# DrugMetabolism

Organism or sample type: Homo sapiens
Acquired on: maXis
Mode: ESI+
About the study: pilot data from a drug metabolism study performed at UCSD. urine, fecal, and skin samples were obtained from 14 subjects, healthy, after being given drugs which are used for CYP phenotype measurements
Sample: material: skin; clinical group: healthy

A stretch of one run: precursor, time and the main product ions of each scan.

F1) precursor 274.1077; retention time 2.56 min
111.0414 (8) 126.0482 (9) 131.0457 (12) 132.0540 (8)
149.0490 (9) 171.1201 (8) 230.1507 (10) 237.1084 (9)
272.1340 (12) 274.1101 (100)

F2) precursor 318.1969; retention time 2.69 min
80.0498 (18) 89.0564 (100) 102.0651 (27) 124.0779 (21)
133.0835 (65) 146.0942 (13) 155.0974 (38) 177.1104 (25)
240.0830 (18) 267.0874 (12)

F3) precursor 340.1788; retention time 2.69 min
126.0532 (2) 163.0731 (2) 181.0473 (3) 297.1021 (3)
325.1057 (2) 337.6642 (2) 338.1043 (6) 338.1755 (4)
338.6783 (2) 340.1775 (100)

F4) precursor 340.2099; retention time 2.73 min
80.0500 (29) 89.0558 (93) 102.0639 (11) 124.0783 (25)
133.0833 (100) 146.0915 (15) 155.0973 (38) 177.1115 (57)
221.1393 (10) 338.1115 (15)

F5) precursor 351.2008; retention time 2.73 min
89.0564 (77) 133.0836 (54) 144.0745 (100) 166.0877 (65)
177.1118 (42) 188.1028 (36) 210.1153 (12) 232.1317 (9)
310.0878 (99) 349.1671 (15)

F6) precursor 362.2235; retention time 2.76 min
80.0499 (14) 89.0556 (61) 90.0592 (10) 102.0640 (23)
111.0703 (13) 124.0777 (19) 133.0835 (100) 146.0939 (11)
155.0971 (23) 177.1108 (44)

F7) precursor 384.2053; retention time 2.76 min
89.0540 (2) 133.0844 (2) 144.0733 (1) 166.0889 (2)
188.1024 (2) 232.1298 (1) 373.2164 (1) 381.6982 (5)
382.1994 (3) 384.2050 (100)

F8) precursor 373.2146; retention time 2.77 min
89.0551 (27) 133.0840 (23) 135.1134 (32) 144.0748 (29)
166.0889 (13) 175.1466 (15) 177.1115 (25) 188.1031 (14)
193.1572 (40) 211.1687 (100)

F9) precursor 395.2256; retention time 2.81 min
89.0553 (84) 133.0823 (100) 144.0753 (52) 166.0894 (70)
177.1144 (47) 188.1012 (37) 211.0920 (61) 221.1382 (29)
393.1862 (46) 393.2277 (21)

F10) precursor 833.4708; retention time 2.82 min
211.0944 (1) 429.1511 (1) 498.1961 (1) 644.0103 (1)
812.5066 (1) 829.5189 (1) 830.5229 (1) 831.2294 (1)
831.4578 (1) 833.4713 (100)

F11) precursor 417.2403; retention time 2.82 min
89.0555 (83) 133.0835 (100) 144.0741 (84) 166.0879 (75)
177.1112 (63) 188.1023 (49) 210.1169 (26) 221.1367 (28)
245.0702 (27) 415.1651 (35)

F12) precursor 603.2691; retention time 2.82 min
209.0499 (4) 227.0607 (6) 245.0693 (14) 263.0778 (12)
291.1193 (8) 415.1645 (100) 416.1703 (21)

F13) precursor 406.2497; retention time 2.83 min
80.0507 (13) 89.0557 (83) 102.0637 (19) 124.0781 (24)
133.0833 (100) 146.0907 (10) 155.0986 (33) 177.1107 (53)
199.1249 (23) 221.1409 (10)

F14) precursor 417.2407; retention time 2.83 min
89.0557 (100) 133.0835 (73) 144.0750 (48) 166.0875 (65)
177.1110 (56) 188.1031 (40) 210.1152 (20) 221.1369 (16)
232.1264 (14) 254.1443 (11)

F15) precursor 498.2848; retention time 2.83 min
89.0560 (82) 133.0828 (100) 177.1104 (40) 269.1457 (15)
305.1568 (16) 393.2131 (35) 405.2072 (16) 437.2382 (22)
481.2661 (27) 498.2794 (33)

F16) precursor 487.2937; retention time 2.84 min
87.0406 (17) 89.0557 (100) 133.0832 (100) 145.0858 (17)
177.1114 (54) 221.1421 (14) 236.1434 (16) 283.1732 (14)
484.7602 (17) 485.2712 (15)

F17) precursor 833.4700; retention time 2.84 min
181.0483 (1) 247.1410 (1) 453.2728 (1) 500.2088 (1)
801.1077 (1) 829.5273 (3) 830.5212 (2) 831.2332 (2)
831.4639 (2) 833.4701 (100)

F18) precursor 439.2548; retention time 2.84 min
89.0558 (88) 133.0833 (100) 144.0749 (65) 166.0882 (88)
177.1104 (52) 188.1014 (68) 210.1161 (37) 221.1384 (38)
232.1299 (18) 254.1426 (17)

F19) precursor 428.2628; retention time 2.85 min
80.0515 (9) 89.0559 (91) 102.0645 (24) 124.0782 (13)
133.0842 (100) 146.0948 (12) 155.0970 (30) 177.1106 (51)
199.1230 (15) 221.1367 (13)

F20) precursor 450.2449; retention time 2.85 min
89.0557 (3) 133.0850 (3) 144.0759 (3) 166.0886 (3)
188.1036 (3) 439.2569 (2) 447.2343 (3) 447.7398 (8)
448.2370 (2) 450.2439 (100)

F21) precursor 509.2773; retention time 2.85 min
89.0561 (44) 101.0563 (8) 133.0831 (62) 177.1110 (26)
181.0486 (40) 221.1366 (8) 265.1386 (8) 506.2636 (12)
506.7685 (9) 509.2752 (100)

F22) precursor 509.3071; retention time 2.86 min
87.0404 (16) 89.0554 (54) 133.0837 (100) 177.1098 (58)
181.0486 (70) 182.0523 (11) 265.1411 (23) 325.0899 (13)
343.0995 (16) 506.2615 (10)

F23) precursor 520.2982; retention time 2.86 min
89.0555 (61) 101.0582 (14) 133.0839 (100) 177.1126 (53)
393.2092 (18) 394.2151 (12) 437.2407 (22) 481.2679 (29)
509.3059 (14) 520.2984 (29)

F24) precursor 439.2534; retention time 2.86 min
89.0557 (100) 133.0821 (69) 144.0755 (65) 166.0892 (56)
177.1116 (38) 188.1016 (54) 210.1165 (26) 221.1396 (22)
232.1288 (24) 437.2454 (32)

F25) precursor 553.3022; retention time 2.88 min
89.0562 (2) 133.0836 (4) 542.3112 (4) 542.8150 (3)
550.1632 (6) 550.2929 (13) 550.7951 (8) 551.2979 (5)
551.8010 (2) 553.3018 (100)

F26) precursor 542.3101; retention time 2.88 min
89.0562 (95) 133.0835 (100) 177.1111 (49) 181.0476 (51)
185.0800 (21) 221.1379 (25) 283.1513 (19) 437.2362 (19)
481.2659 (24) 542.3120 (29)

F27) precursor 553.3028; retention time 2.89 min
89.0551 (12) 133.0830 (12) 177.1115 (8) 542.3096 (4)
542.8132 (3) 550.1586 (5) 550.2930 (9) 550.7928 (10)
551.2967 (5) 553.3005 (100)

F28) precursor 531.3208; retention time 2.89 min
89.0555 (62) 133.0824 (100) 145.0839 (10) 177.1102 (37)
181.0491 (74) 182.0505 (29) 185.0784 (18) 186.0824 (11)
343.1037 (11) 528.2700 (11)

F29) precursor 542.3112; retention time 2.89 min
89.0558 (100) 133.0828 (80) 177.1108 (75) 181.0479 (45)
283.1490 (32) 337.1055 (26) 349.1847 (27) 437.2368 (36)
481.2589 (59) 542.3078 (32)

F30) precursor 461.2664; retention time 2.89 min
89.0549 (94) 133.0846 (95) 144.0759 (57) 166.0894 (100)
177.1086 (21) 188.1046 (70) 210.1146 (76) 221.1349 (33)
459.2095 (17) 461.2661 (16)
